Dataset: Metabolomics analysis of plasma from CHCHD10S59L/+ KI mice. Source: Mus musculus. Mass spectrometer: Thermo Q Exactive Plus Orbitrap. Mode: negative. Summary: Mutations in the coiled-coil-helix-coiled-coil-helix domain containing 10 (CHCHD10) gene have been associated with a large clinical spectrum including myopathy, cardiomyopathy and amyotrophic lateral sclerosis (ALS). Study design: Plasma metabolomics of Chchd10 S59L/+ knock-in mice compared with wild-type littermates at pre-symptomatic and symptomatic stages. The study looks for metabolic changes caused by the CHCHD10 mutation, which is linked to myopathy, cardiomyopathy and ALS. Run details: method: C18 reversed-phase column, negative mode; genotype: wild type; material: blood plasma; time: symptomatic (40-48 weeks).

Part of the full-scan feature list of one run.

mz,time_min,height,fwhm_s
603.197,10.39,1.1e6,2
557.200,10.39,8.8e5,3
153.029,10.39,6.9e5,3
447.046,10.39,6.9e5,3
553.182,10.39,5.1e5,3
585.252,10.39,3.9e5,3
157.086,10.39,3.7e5,2
383.208,10.39,3.6e5,7
314.198,10.39,3.4e5,2
439.043,10.39,3.1e5,3
370.224,10.39,3.1e5,4
399.203,10.39,2.8e5,25
389.182,10.39,2.7e5,4
377.074,10.39,2.7e5,6
407.093,10.39,2.6e5,3
451.069,10.39,2.6e5,3
421.056,10.39,2.6e5,3
232.127,10.39,2.2e5,3
393.038,10.39,2.1e5,4
365.042,10.39,2.0e5,4
628.175,10.39,2.0e5,3
219.951,10.39,2.0e5,3
207.012,10.39,8.7e5,10
851.310,10.39,2.2e5,3
745.188,10.39,2.1e5,2
246.887,10.39,2.0e5,12
621.170,10.39,2.0e5,5
185.118,10.40,1.2e6,4
146.960,10.40,7.1e5,63
343.213,10.40,3.9e5,6
101.023,10.40,3.8e5,40
198.931,10.40,3.6e5,3
672.187,10.40,3.1e5,3
325.050,10.40,3.0e5,5
310.103,10.40,2.5e5,3
169.086,10.40,2.3e5,3
182.110,10.40,2.1e5,3
433.292,10.40,1.2e6,3
491.058,10.40,1.2e6,5
401.266,10.40,7.0e5,3
433.030,10.40,3.6e5,5
363.105,10.40,3.3e5,5
565.062,10.40,3.0e5,5
226.965,10.40,2.5e5,4
428.219,10.40,2.1e5,2
242.140,10.41,7.1e5,14
373.056,10.41,5.8e5,3
207.051,10.41,5.1e5,54
544.235,10.41,4.1e5,3
428.112,10.41,3.5e5,3
613.156,10.41,2.7e5,4
487.212,10.41,2.4e5,3
441.043,10.41,2.4e5,4
75.007,10.41,7.1e5,33
131.034,10.41,3.8e5,33
259.055,10.41,3.0e5,3
287.151,10.41,2.2e5,3
337.139,10.41,1.9e5,2
273.135,10.42,9.0e5,3
237.080,10.42,2.7e5,10
519.239,10.42,2.2e5,3
239.129,10.42,3.8e5,4
385.224,10.42,3.3e5,11
271.109,10.42,2.2e5,2
273.171,10.42,3.6e5,4
141.091,10.43,6.2e5,3
242.176,10.43,4.6e5,3
100.932,10.43,3.3e5,1
271.119,10.44,7.3e5,3
363.019,10.44,5.2e5,5
254.140,10.44,3.3e5,4
414.097,10.44,2.8e5,3
281.140,10.44,2.3e5,8
245.140,10.45,1.0e6,4
259.119,10.45,5.1e5,4
255.122,10.46,6.6e5,3
323.109,10.46,2.2e5,3
357.193,10.47,2.1e5,11
365.197,10.47,5.1e5,5
263.129,10.47,3.1e5,3
296.187,10.47,2.6e5,7
299.150,10.47,4.7e5,3
211.097,10.48,2.3e5,4
399.251,10.49,7.9e5,4
609.317,10.49,3.9e5,4
285.219,10.49,2.7e5,3
335.102,10.49,2.2e5,4
313.120,10.50,8.0e5,4
253.099,10.50,2.9e5,3
407.218,10.51,4.5e5,3
494.303,10.51,2.9e5,3
239.129,10.52,9.3e5,3
389.198,10.52,2.3e5,10
289.166,10.52,2.7e5,4
197.118,10.52,8.5e5,5
301.039,10.52,2.1e5,3
261.171,10.53,7.3e5,3
214.145,10.54,4.0e5,3
211.134,10.54,2.7e5,4
339.106,10.54,2.6e5,3
127.112,10.54,2.1e5,5
325.166,10.54,2.0e5,4
364.136,10.55,2.8e5,4
296.148,10.55,1.2e6,3
266.989,10.55,2.1e5,5
372.239,10.55,1.9e5,11
421.187,10.56,1.2e6,2
257.140,10.56,4.9e5,7
223.098,10.56,3.7e5,4
245.080,10.56,2.7e5,4
179.107,10.56,6.6e5,4
118.926,10.56,3.3e5,2
229.144,10.56,2.0e5,3
213.113,10.57,7.6e5,4
117.918,10.57,7.1e5,54
301.123,10.57,3.3e5,5
239.090,10.58,2.9e5,5
159.102,10.58,7.8e5,9
217.048,10.58,5.1e5,2
279.019,10.58,2.6e5,2
225.133,10.58,2.4e5,5
473.303,10.59,7.3e5,2
399.251,10.59,2.8e5,3
347.006,10.59,2.1e5,2
413.266,10.59,9.7e5,3
149.060,10.59,3.6e5,4
411.250,10.59,3.4e5,3
549.367,10.59,2.3e5,2
604.303,10.59,2.2e5,4
441.171,10.60,1.0e6,3
114.933,10.60,9.0e5,101
612.316,10.60,8.6e5,8
248.986,10.60,5.9e5,2
169.086,10.60,4.8e5,3
503.215,10.60,4.5e5,2
750.307,10.60,4.3e5,4
453.191,10.60,4.0e5,3
446.906,10.60,3.5e5,11
132.867,10.60,3.4e5,6
100.925,10.60,3.3e5,24
259.119,10.60,2.5e5,3
165.978,10.60,2.5e5,3
114.989,10.60,2.1e5,2
217.017,10.60,2.1e5,3
118.932,10.60,2.1e5,9
117.918,10.60,9.6e5,21
378.919,10.60,8.1e5,30
100.932,10.60,7.1e5,1
113.988,10.60,5.0e5,12
192.928,10.60,3.8e5,8
273.135,10.60,3.7e5,5
403.198,10.60,3.1e5,2
636.316,10.60,2.7e5,4
104.953,10.60,2.6e5,29
239.077,10.60,2.3e5,18
818.294,10.60,2.3e5,3
126.904,10.60,2.3e5,3
509.323,10.60,2.0e5,2
532.303,10.60,1.9e5,2
409.224,10.60,1.9e5,4
227.090,10.60,1.9e5,2
134.894,10.60,5.6e5,7
61.987,10.60,4.7e5,7
305.137,10.60,4.6e5,4
146.938,10.60,3.7e5,117
257.176,10.60,2.6e5,3
286.166,10.60,2.4e5,6
134.864,10.60,2.4e5,3
414.270,10.60,2.2e5,4
210.113,10.60,2.1e5,4
110.975,10.61,2.6e5,4
331.176,10.61,1.9e5,2
132.922,10.61,8.3e5,32
128.949,10.61,7.9e5,6
415.282,10.61,5.3e5,4
384.936,10.61,4.8e5,23
185.081,10.61,3.9e5,4
467.313,10.61,3.1e5,4
184.915,10.61,3.0e5,20
141.091,10.61,2.5e5,3
341.197,10.61,2.2e5,19
372.902,10.61,2.0e5,13
514.894,10.62,2.4e5,9
208.061,10.63,1.1e6,4
252.161,10.63,2.9e5,2
117.018,10.63,2.3e5,22
164.071,10.63,6.1e5,4
339.229,10.63,6.1e5,3
276.049,10.63,2.8e5,4
299.150,10.64,3.4e5,4
326.234,10.64,2.1e5,3
258.171,10.64,3.3e5,4
199.133,10.64,3.1e5,6
388.234,10.65,3.3e5,7
290.198,10.65,2.2e5,3
254.140,10.65,4.4e5,5
200.129,10.66,7.2e5,4
537.221,10.66,2.3e5,5
341.115,10.67,2.6e5,3
255.160,10.67,2.2e5,7
